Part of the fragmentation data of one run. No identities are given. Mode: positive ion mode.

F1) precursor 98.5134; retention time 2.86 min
major (> 10 %) at m/z 87.006, 90.949, 96.010.
minor (≤ 10 %) at m/z 77.998, 85.005, 86.007, 88.005, 97.010.

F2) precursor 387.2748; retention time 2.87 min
major (> 10 %) at m/z 178.121, 205.133, 206.137.
minor (≤ 10 %) at m/z 91.054, 97.065, 100.970, 123.082, 140.015, 146.972, 155.023, 171.014, 179.003, 208.104, 383.010.

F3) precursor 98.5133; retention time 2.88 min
major (> 10 %) at m/z 87.006, 90.949, 96.011.
minor (≤ 10 %) at m/z 74.943, 75.998, 78.000, 85.004, 86.008, 88.006, 88.953, 95.014, 97.010.

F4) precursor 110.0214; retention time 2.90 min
major (> 10 %) at m/z 87.006, 90.948, 96.011, 99.949, 105.016.
minor (≤ 10 %) at m/z 78.001, 86.008, 95.012, 97.011.

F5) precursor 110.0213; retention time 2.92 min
major (> 10 %) at m/z 87.005, 90.948, 96.011, 99.949.
minor (≤ 10 %) at m/z 78.001, 86.007, 88.005, 95.012, 97.009, 105.016, 106.963.

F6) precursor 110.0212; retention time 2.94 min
major (> 10 %) at m/z 86.007, 87.006, 90.949, 96.011, 99.950.
minor (≤ 10 %) at m/z 78.000, 88.005, 95.011, 97.011, 100.946, 105.017, 106.017.

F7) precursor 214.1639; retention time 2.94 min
major (> 10 %) at m/z 79.022, 84.960, 90.904, 103.059, 108.914, 108.959, 115.056, 149.941.
minor (≤ 10 %) at m/z 90.949, 95.020, 117.073, 137.101, 166.949, 191.001.

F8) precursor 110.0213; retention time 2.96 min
major (> 10 %) at m/z 87.006, 90.948, 96.011, 99.949, 105.017.
minor (≤ 10 %) at m/z 78.001, 86.009, 95.011, 97.011, 106.017.

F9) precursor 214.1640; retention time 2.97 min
major (> 10 %) at m/z 75.026, 79.022, 90.904, 93.039, 95.017, 95.083, 108.915, 118.979, 129.045, 131.931, 149.942, 166.945, 191.149, 195.015.

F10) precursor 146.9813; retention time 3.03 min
major (> 10 %) at m/z 100.997, 113.965, 121.968, 122.969, 123.966, 132.966.
minor (≤ 10 %) at m/z 90.942, 110.992, 118.967, 129.069, 132.035, 132.079, 133.926, 137.034.

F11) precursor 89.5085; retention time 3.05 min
major (> 10 %) at m/z 87.006.
minor (≤ 10 %) at m/z 75.053, 78.002, 78.013, 85.003, 86.008, 86.045.

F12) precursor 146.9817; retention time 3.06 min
major (> 10 %) at m/z 121.964, 123.964, 124.018, 131.977.
minor (≤ 10 %) at m/z 74.954, 81.938, 82.937, 86.061, 87.061, 90.946, 91.057, 105.029, 113.964, 118.068.

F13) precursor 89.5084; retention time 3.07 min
major (> 10 %) at m/z 87.005.
minor (≤ 10 %) at m/z 77.003, 78.000, 85.007, 86.006.

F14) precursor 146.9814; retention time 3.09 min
major (> 10 %) at m/z 88.955, 108.959, 123.966, 131.978.
minor (≤ 10 %) at m/z 95.086, 97.008, 112.077, 115.964, 124.012, 124.047, 130.067, 145.108.

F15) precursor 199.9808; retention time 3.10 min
major (> 10 %) at m/z 90.948, 108.958, 115.983, 128.951, 130.966, 131.976, 132.955, 135.949, 141.971, 146.962, 148.971, 155.977, 158.955, 167.996.

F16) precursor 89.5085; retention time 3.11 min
major (> 10 %) at m/z 87.006.
minor (≤ 10 %) at m/z 74.941, 75.999, 78.001, 81.936, 82.052, 86.008, 86.104.

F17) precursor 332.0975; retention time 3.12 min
major (> 10 %) at m/z 132.942, 166.946, 176.943, 178.949, 184.957, 194.940, 202.968, 203.968, 212.952, 217.958, 226.895.
minor (≤ 10 %) at m/z 167.950, 204.942, 208.883.

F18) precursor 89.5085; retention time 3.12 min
major (> 10 %) at m/z 86.008, 87.006.
minor (≤ 10 %) at m/z 74.995, 75.999, 78.000, 84.006, 85.007, 87.047.

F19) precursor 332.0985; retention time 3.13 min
major (> 10 %) at m/z 132.941, 148.937, 166.947, 176.944, 178.948, 184.958, 194.941, 202.969, 212.953, 217.955.
minor (≤ 10 %) at m/z 158.930, 167.948, 168.960, 203.969.

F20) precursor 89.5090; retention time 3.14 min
major (> 10 %) at m/z 87.006.
minor (≤ 10 %) at m/z 76.001, 81.939, 86.007, 88.008.

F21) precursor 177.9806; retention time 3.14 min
major (> 10 %) at m/z 79.001, 79.016, 86.007, 89.943, 91.055, 94.897, 95.010, 97.010, 97.099, 112.910, 119.156, 129.033, 132.975, 152.988.

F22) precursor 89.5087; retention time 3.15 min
major (> 10 %) at m/z 87.006.
minor (≤ 10 %) at m/z 78.001, 81.938, 83.007, 84.004, 85.004, 86.008, 88.006.

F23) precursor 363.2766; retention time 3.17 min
major (> 10 %) at m/z 119.000, 121.013, 122.993, 137.010, 147.038, 153.004, 155.020, 156.020, 157.019, 167.950, 171.014, 251.152, 267.144, 363.277.

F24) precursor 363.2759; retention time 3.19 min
major (> 10 %) at m/z 121.016, 134.975, 137.012, 153.006, 155.021, 156.021, 157.001, 171.016, 172.016.
minor (≤ 10 %) at m/z 83.089, 121.037, 138.989, 149.025, 173.014.

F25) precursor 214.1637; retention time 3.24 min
major (> 10 %) at m/z 75.029, 79.023, 90.904, 90.948, 92.898, 95.016, 131.089, 131.932, 149.941, 153.998, 157.992, 167.953, 173.135, 214.163.

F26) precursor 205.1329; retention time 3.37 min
major (> 10 %) at m/z 84.045, 90.951, 99.950, 128.959, 134.961, 141.062, 148.079, 150.968, 156.883, 172.010, 181.017, 187.013, 188.927, 205.133.

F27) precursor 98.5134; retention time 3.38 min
major (> 10 %) at m/z 87.006, 90.949, 96.011.
minor (≤ 10 %) at m/z 77.999, 86.009, 88.954, 94.008, 97.009.

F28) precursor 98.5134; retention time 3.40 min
major (> 10 %) at m/z 87.006, 90.949, 96.010, 97.012.
minor (≤ 10 %) at m/z 78.000, 94.008, 95.013.

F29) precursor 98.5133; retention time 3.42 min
major (> 10 %) at m/z 87.005, 90.949, 96.010, 97.011.
minor (≤ 10 %) at m/z 78.001, 86.005, 87.102, 88.007, 95.012.

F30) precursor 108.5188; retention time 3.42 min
major (> 10 %) at m/z 86.008, 87.005, 95.012, 96.010, 99.949.
minor (≤ 10 %) at m/z 78.000, 87.063, 88.010, 88.954, 90.948, 97.954, 104.017, 105.015, 106.967.

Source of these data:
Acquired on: maXis
Run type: blank
Dataset: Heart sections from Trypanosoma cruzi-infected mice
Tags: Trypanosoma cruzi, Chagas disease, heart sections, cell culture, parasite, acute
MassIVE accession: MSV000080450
